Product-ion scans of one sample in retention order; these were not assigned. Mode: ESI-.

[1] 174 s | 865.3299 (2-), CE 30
#m/z (Th),norm. int.
161.0461,10
383.1184,9
485.1483,9
538.2624,100
539.2632,17
582.2908,15
707.2245,8
839.2678,14
850.2804,7
910.3011,10

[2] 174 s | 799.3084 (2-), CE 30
#m/z (Th),norm. int.
161.0454,14
179.0561,6
521.2351,7
538.2617,100
539.2651,18
582.2861,14
707.2260,10
748.2568,8
850.2864,6
910.3010,24

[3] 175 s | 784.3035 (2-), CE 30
#m/z (Th),norm. int.
179.0562,12
305.0889,6
323.0957,15
521.2339,8
538.2623,100
539.2615,18
545.1712,15
582.2899,12
677.2155,13
748.2461,12

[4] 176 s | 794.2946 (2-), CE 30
#m/z (Th),norm. int.
276.0006,15
276.2892,15
538.2603,93
539.2648,14
582.2883,20
1168.7952,15
1509.5872,100
1510.6034,41
1553.6196,35
1554.6136,25

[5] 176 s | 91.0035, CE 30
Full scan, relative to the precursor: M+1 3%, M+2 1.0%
#m/z (Th),norm. int.
44.9981,100

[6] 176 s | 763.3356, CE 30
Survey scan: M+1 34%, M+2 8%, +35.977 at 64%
#m/z (Th),norm. int.
288.1205,15
288.1551,3
327.1662,14
399.1878,5
426.2334,19
470.2238,32
488.2346,100
489.2351,4
560.2548,54
561.2582,4

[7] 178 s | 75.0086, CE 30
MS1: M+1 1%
#m/z (Th),norm. int.
72.9930,2
75.0086,100

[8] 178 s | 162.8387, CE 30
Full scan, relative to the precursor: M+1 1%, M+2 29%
#m/z (Th),norm. int.
59.0137,1
79.9571,1
91.0551,1
119.0498,1
162.8386,100

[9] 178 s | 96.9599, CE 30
#m/z (Th),norm. int.
78.9589,7
96.9600,100

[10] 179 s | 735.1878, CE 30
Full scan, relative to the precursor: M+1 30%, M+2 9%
#m/z (Th),norm. int.
162.0200,8
162.0559,5
204.0291,3
206.0455,29
410.1083,4
512.1398,18
530.1503,35
572.1607,100
573.1619,4
717.1773,6

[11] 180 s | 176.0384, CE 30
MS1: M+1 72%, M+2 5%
#m/z (Th),norm. int.
44.9982,8
46.9960,100
62.9423,7
84.0455,28
98.0246,46
128.0349,82
129.9599,6
176.0380,61

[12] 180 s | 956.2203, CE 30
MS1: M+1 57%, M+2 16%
#m/z (Th),norm. int.
160.0407,6
162.0193,100
204.0308,8
222.0407,14
552.1323,4
570.1456,3
588.1580,8
630.1658,18
775.1807,6
793.1940,7

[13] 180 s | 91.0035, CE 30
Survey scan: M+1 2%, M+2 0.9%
#m/z (Th),norm. int.
44.9981,100

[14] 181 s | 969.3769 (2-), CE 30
#m/z (Th),norm. int.
179.0559,21
323.0993,10
498.2550,15
554.2928,21
598.3196,100
599.3224,33
1031.3381,16
1174.3792,10
1234.4042,33
1235.4098,18

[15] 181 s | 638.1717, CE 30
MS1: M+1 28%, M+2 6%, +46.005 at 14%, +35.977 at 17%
#m/z (Th),norm. int.
89.0244,3
109.0293,6
134.0247,3
143.0343,2
160.0405,4
162.0192,100
163.0230,2
186.0192,3
204.0301,8
253.0722,4

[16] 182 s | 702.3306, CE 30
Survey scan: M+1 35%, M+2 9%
#m/z (Th),norm. int.
421.1713,9
455.2244,6
521.2355,18
538.2617,100
568.2722,4
582.2855,5
640.2944,4
641.2769,8
658.3032,47
702.3309,5

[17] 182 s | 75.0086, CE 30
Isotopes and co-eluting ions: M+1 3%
#m/z (Th),norm. int.
72.9930,1
75.0086,100

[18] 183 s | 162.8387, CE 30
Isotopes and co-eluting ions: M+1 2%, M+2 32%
#m/z (Th),norm. int.
59.0137,1
79.9573,1
91.0551,2
162.8387,100

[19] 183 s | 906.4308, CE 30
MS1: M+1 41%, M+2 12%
#m/z (Th),norm. int.
557.2817,14
713.3353,68
731.3441,22
756.3783,27
788.3682,100
818.3770,71
832.3912,37
844.3952,17
862.4045,100
906.4295,46

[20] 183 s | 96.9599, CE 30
#m/z (Th),norm. int.
46.0575,1
78.9590,8
96.9600,100

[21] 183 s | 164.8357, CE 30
#m/z (Th),norm. int.
119.0489,2
121.0293,2
137.8709,2
147.0449,9
164.8358,100

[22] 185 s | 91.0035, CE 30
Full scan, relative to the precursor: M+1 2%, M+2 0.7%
#m/z (Th),norm. int.
44.9981,100

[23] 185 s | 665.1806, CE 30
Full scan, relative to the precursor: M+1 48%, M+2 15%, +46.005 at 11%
#m/z (Th),norm. int.
203.0821,5
213.0116,2
259.0170,3
275.0123,2
284.0124,3
330.0174,16
332.0335,3
348.0275,3
461.0903,100
462.0935,5

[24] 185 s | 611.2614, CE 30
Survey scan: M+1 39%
#m/z (Th),norm. int.
203.0821,100
204.1097,5
327.0108,5
381.0374,5
407.2789,16

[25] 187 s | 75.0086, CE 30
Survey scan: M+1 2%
#m/z (Th),norm. int.
72.9930,2
75.0086,100

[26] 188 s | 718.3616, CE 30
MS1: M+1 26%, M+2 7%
#m/z (Th),norm. int.
211.0356,62
242.1869,29
311.0991,19
454.2291,43
471.2609,13
498.2565,28
554.2930,100
598.3186,79
674.3306,15
718.3623,41

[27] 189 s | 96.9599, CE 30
#m/z (Th),norm. int.
55.0264,1
63.9504,1
78.9589,8
96.9600,100

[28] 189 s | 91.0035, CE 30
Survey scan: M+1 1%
#m/z (Th),norm. int.
44.9981,100

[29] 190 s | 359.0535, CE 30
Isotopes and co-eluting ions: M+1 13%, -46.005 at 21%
#m/z (Th),norm. int.
74.0248,4
183.9702,4
197.0457,2
199.9651,2
238.1077,4
254.0857,4
269.0531,5
272.0974,3
277.0728,13
313.0485,100

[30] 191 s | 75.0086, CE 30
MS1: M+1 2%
#m/z (Th),norm. int.
72.9930,2
75.0086,100

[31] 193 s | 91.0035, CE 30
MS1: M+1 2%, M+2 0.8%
#m/z (Th),norm. int.
44.9981,100

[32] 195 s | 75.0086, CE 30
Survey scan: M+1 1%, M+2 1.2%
#m/z (Th),norm. int.
72.9930,2
75.0086,100

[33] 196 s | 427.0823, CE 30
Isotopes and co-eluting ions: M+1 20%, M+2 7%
#m/z (Th),norm. int.
79.9573,19
80.9652,3
96.9600,6
98.9560,8
243.0003,11
251.8332,3
257.1290,100
301.1189,3
305.1498,3
345.1098,13

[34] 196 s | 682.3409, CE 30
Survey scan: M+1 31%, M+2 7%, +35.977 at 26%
#m/z (Th),norm. int.
155.0462,3
172.0724,9
211.1078,4
283.1038,3
550.2997,10
594.2881,100
595.2911,7
638.3144,32
639.3127,4
682.3466,6

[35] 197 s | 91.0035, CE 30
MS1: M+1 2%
#m/z (Th),norm. int.
44.9981,100

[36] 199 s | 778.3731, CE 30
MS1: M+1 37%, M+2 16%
#m/z (Th),norm. int.
585.2784,93
603.2896,20
628.3170,43
646.3347,26
647.3143,31
660.3104,100
690.3217,33
704.3357,63
734.3453,98
778.3750,82

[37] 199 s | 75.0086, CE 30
#m/z (Th),norm. int.
72.9930,1
75.0086,100

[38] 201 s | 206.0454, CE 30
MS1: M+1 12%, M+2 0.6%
#m/z (Th),norm. int.
73.0294,1
161.0447,5
162.0557,20
163.0590,100
164.0618,1
189.0382,9
206.0459,2

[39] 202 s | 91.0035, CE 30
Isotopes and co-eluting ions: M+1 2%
#m/z (Th),norm. int.
44.9981,100

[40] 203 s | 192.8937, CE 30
#m/z (Th),norm. int.
44.9983,8
80.9651,100
96.9600,31
102.9339,6
112.9370,36
119.1183,2
134.0374,4
147.0306,2
164.8947,2
192.8938,4

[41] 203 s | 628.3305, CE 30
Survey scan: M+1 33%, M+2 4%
#m/z (Th),norm. int.
172.1089,2
227.1398,2
229.1305,2
353.1816,3
554.2935,32
555.2957,2
566.2935,13
584.3032,100
585.3065,7
628.3325,5

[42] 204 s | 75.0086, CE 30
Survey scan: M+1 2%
#m/z (Th),norm. int.
72.9930,1
75.0086,100

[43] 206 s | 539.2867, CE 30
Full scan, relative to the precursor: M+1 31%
#m/z (Th),norm. int.
85.0296,2
347.1134,2
451.2707,1
493.2806,100
494.2849,5

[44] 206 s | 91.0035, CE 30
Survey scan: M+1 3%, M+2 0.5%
#m/z (Th),norm. int.
44.9981,100

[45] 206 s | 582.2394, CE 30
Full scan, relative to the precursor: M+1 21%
#m/z (Th),norm. int.
61.9883,100
137.0255,4
167.0348,3
243.1457,3
266.2666,3

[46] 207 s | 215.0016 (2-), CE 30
#m/z (Th),norm. int.
79.9572,100
80.9651,4
125.8729,2
130.0871,3
135.0450,3
215.0014,8
255.0660,3
335.0224,21
336.0255,3
350.0445,10

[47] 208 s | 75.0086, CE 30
#m/z (Th),norm. int.
72.9930,1
75.0086,100

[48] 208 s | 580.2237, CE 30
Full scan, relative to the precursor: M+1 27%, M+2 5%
#m/z (Th),norm. int.
61.9882,100
83.0236,2
137.0240,11
137.0999,2
167.0345,19
290.9912,2
413.1065,4

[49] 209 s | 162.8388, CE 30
#m/z (Th),norm. int.
44.9981,1
52.9340,1
59.0138,2
79.9573,1
91.0189,1
91.0554,1
119.0498,1
162.8387,100

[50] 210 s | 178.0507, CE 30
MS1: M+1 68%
#m/z (Th),norm. int.
56.0144,3
59.0138,7
66.9623,3
71.0139,6
89.0242,8
134.0383,4
134.0609,100
178.0505,95

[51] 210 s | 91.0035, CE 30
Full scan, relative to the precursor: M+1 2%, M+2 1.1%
#m/z (Th),norm. int.
44.9981,100

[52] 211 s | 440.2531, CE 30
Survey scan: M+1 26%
#m/z (Th),norm. int.
114.0558,24
130.0619,44
186.1607,2
228.1711,3
281.1966,3
292.2024,22
334.2127,33
346.2126,3
396.2602,7
440.2529,100

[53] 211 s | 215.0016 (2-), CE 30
#m/z (Th),norm. int.
79.9572,100
80.9651,9
197.0810,2
215.0012,4
255.0653,3
335.0224,21
336.0244,3
350.0455,9
350.1059,9
351.0511,2

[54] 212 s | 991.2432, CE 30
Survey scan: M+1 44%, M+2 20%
#m/z (Th),norm. int.
143.0459,3
160.0072,3
177.0336,2
227.0668,2
239.0669,2
296.0882,12
314.0986,13
330.0759,5
348.0858,100
349.0880,2

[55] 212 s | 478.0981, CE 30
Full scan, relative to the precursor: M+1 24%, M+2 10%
#m/z (Th),norm. int.
61.9882,100
80.9651,1

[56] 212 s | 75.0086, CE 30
#m/z (Th),norm. int.
72.9930,1
75.0086,100

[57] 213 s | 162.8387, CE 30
#m/z (Th),norm. int.
59.0136,1
79.9572,1
90.0617,1
91.0555,2
104.0433,1
119.0497,2
162.8388,100

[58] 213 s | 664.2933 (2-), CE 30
#m/z (Th),norm. int.
221.0663,7
494.2431,7
560.2644,100
560.7661,56
641.2899,59
641.7921,37
989.4940,19
990.4939,7
1121.5363,44
1122.5376,21

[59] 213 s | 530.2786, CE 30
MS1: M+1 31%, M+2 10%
#m/z (Th),norm. int.
58.9209,4
387.1650,2
429.1774,1
530.2782,100

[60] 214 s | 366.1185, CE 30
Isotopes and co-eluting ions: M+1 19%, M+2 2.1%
#m/z (Th),norm. int.
59.0137,7
89.0245,9
101.0243,6
119.0346,5
142.0660,29
186.0556,100
204.0661,52
246.0761,6
286.1274,13
366.1212,75

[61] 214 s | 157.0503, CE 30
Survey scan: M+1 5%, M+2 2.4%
#m/z (Th),norm. int.
113.0605,100
157.0502,23

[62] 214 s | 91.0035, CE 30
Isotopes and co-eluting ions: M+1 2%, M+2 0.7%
#m/z (Th),norm. int.
44.9981,100

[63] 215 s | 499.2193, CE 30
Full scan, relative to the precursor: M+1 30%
#m/z (Th),norm. int.
61.9883,100
80.9650,1
378.1565,1
412.1454,2
436.2226,2

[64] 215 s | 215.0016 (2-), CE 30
#m/z (Th),norm. int.
79.9572,100
80.9651,8
215.0016,5
255.0657,4
335.0224,22
336.0263,3
349.0370,1
350.0452,10
350.1053,7
351.0524,1

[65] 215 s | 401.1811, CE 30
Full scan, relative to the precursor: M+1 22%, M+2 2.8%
#m/z (Th),norm. int.
59.0137,2
71.0137,2
89.0243,2
101.0242,3
113.0243,2
119.0347,2
221.1179,3
239.1283,22
281.1386,2
401.1783,100

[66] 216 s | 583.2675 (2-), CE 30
#m/z (Th),norm. int.
479.2382,100
479.7396,47
560.2645,69
560.7652,34
827.4429,16
828.4464,9
941.4794,8
959.4822,67
960.4835,27
1121.5323,8

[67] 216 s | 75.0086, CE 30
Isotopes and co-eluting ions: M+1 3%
#m/z (Th),norm. int.
72.9930,2
75.0086,100

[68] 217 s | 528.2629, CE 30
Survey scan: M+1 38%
#m/z (Th),norm. int.
61.9882,1
80.9649,1
114.0558,2
260.1389,1
528.2625,100

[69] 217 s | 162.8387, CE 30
#m/z (Th),norm. int.
44.9980,1
55.0737,1
59.0136,1
63.9055,1
73.0293,1
79.9571,1
91.0554,2
118.9928,1
119.0500,1
162.8388,100

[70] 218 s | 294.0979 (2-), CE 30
#m/z (Th),norm. int.
79.9572,10
80.9651,11
85.0292,8
100.0402,9
101.0243,7
129.0191,100
164.0714,89
276.0872,42
294.0977,24
508.2330,10

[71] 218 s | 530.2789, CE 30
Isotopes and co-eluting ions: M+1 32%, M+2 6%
#m/z (Th),norm. int.
58.9208,4
530.2765,100

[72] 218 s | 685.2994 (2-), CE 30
#m/z (Th),norm. int.
494.2444,21
560.2640,100
560.7645,51
641.2899,76
641.7910,38
989.4989,28
1121.5323,25
1265.5858,27
1325.5963,93
1326.5952,51

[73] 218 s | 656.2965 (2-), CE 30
#m/z (Th),norm. int.
161.0452,12
552.2669,29
552.7682,15
633.2928,35
633.7946,22
973.4991,13
1087.5304,9
1105.5403,100
1106.5431,51
1267.5938,14

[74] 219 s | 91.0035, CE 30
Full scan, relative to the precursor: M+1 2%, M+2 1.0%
#m/z (Th),norm. int.
44.9981,100

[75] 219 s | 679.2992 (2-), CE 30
#m/z (Th),norm. int.
161.0453,15
335.1250,12
552.2665,41
552.7693,20
633.2927,99
633.7943,52
1105.5403,100
1106.5433,49
1267.5979,18
1268.5989,19

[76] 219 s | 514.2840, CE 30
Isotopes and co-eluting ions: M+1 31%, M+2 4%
#m/z (Th),norm. int.
514.0811,1
514.2823,100
514.4434,1
514.4843,1

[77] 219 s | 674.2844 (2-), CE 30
#m/z (Th),norm. int.
161.0455,15
552.2670,45
552.7695,19
633.2928,100
633.7947,59
973.4928,11
1105.5422,100
1106.5441,49
1267.5962,28
1268.5865,14

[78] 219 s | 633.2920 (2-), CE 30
#m/z (Th),norm. int.
161.0452,13
552.2668,22
552.7684,12
633.2953,15
973.4991,18
974.5022,9
1059.5355,10
1087.5300,10
1105.5405,100
1106.5430,55

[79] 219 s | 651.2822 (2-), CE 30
#m/z (Th),norm. int.
221.0668,5
552.2693,4
633.2994,6
651.2863,4
925.4830,4
1105.5441,12
1106.5430,5
1267.5940,100
1268.5953,55
1269.6056,5

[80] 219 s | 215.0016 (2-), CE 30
#m/z (Th),norm. int.
79.9572,100
80.9651,7
186.8971,2
197.0819,2
215.0018,7
255.0660,3
335.0223,25
336.0256,4
350.0454,11
350.1056,7

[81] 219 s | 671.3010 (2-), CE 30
#m/z (Th),norm. int.
161.0452,15
544.2691,43
544.7706,22
625.2955,91
625.7969,59
957.5003,13
1089.5460,100
1090.5483,55
1251.6008,18
1252.6050,12

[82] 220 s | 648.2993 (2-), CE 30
#m/z (Th),norm. int.
161.0453,12
544.2695,28
544.7710,14
625.2955,34
625.7972,22
957.5043,14
1089.5457,100
1090.5481,51
1251.5995,16
1252.6016,9

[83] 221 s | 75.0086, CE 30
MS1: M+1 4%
#m/z (Th),norm. int.
72.9930,1
75.0086,100

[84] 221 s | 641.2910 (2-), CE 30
#m/z (Th),norm. int.
161.0452,13
537.2619,34
537.7636,14
618.2880,45
618.7894,28
943.4890,16
1057.5160,9
1075.5310,100
1076.5328,50
1237.5851,14

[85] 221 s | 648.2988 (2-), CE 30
#m/z (Th),norm. int.
161.0453,12
544.2693,14
544.7704,28
625.7979,34
626.3000,17
958.5065,12
1089.5465,52
1090.5491,100
1091.5508,37
1252.6016,18

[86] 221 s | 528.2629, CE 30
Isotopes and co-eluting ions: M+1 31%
#m/z (Th),norm. int.
527.2487,1
528.0512,1
528.0930,1
528.2614,100
528.4280,1
528.4709,1

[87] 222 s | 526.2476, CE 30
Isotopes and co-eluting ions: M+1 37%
#m/z (Th),norm. int.
78.9593,1
80.9651,1
152.9954,5
153.9992,1
154.0623,1
438.2730,1
439.2726,1
476.0019,1
526.2469,100

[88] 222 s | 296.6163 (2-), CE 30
#m/z (Th),norm. int.
79.9573,1
80.9652,2
82.9611,1
96.9600,4
235.1323,1
253.0455,1
296.6162,100
496.2737,3
497.2723,1
511.2477,1

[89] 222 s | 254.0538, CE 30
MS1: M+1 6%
#m/z (Th),norm. int.
80.9652,2
147.0811,2
148.0847,1
165.0912,1
166.0946,1
191.1074,2
192.1107,3
209.1176,3
210.1215,4
254.0533,100

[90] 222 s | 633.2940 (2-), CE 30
#m/z (Th),norm. int.
161.0452,12
529.2643,29
529.7665,14
610.2908,36
610.7922,22
927.4948,13
1059.5364,100
1060.5380,50
1221.5900,17
1222.5822,10

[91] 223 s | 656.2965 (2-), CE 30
#m/z (Th),norm. int.
161.0452,25
529.2643,41
610.2907,98
610.7911,59
633.2958,28
1059.5352,100
1060.5367,44
1105.5408,58
1106.5419,29
1221.5979,23

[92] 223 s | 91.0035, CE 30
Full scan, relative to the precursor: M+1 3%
#m/z (Th),norm. int.
44.9981,100

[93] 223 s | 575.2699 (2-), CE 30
#m/z (Th),norm. int.
161.0452,11
471.2409,23
471.7426,12
552.2670,34
552.7686,18
811.4463,11
943.4882,100
944.4916,43
1105.5413,21
1106.5436,11

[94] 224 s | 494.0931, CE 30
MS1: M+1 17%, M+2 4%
#m/z (Th),norm. int.
61.9882,100
348.0859,1

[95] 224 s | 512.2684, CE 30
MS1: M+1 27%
#m/z (Th),norm. int.
56.9197,4
206.0461,1
389.2086,1
512.2675,100

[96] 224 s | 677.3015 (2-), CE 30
#m/z (Th),norm. int.
221.0663,8
552.2662,10
633.2932,10
633.7932,7
973.4995,8
1105.5413,11
1249.5822,11
1250.5837,6
1309.6035,100
1310.6064,63

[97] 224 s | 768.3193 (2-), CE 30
#m/z (Th),norm. int.
269.0450,49
431.0973,69
432.1007,11
471.2406,7
552.2667,16
552.7689,7
943.4881,25
944.4912,10
1105.5409,100
1106.5433,47

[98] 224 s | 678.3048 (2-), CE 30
#m/z (Th),norm. int.
221.0664,7
552.7688,6
633.7949,9
974.5014,6
1106.5438,9
1250.5865,11
1309.6038,14
1310.6072,100
1311.6096,46
1312.6117,14

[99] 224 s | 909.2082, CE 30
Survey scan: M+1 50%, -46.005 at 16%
#m/z (Th),norm. int.
268.0368,3
269.0141,1
269.0450,75
270.0505,3
311.0555,2
431.0975,100
432.1014,4
530.2798,1

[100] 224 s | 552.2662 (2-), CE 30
#m/z (Th),norm. int.
131.0349,6
161.0453,9
471.2412,18
471.7419,8
552.2704,11
811.4469,17
812.4500,5
925.4766,5
943.4885,100
944.4915,49

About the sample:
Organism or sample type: Mus musculus
Acquired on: Thermo Orbitrap Exploris 120
Study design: Young mice were gavaged with sodium fluoride at low or high dose or with saline for 8 weeks to test how fluoride affects the intestinal barrier and gut microbiota. Ileal contents were profiled by untargeted metabolomics to link metabolite changes to barrier and cytoskeleton effects.
Time: 8 weeks
Dose: 24 mg/kg
Treatment: sodium fluoride (gavage)
Material: ileal contents
Strain: C57BL/6J
Extract: 80% methanol-water
Data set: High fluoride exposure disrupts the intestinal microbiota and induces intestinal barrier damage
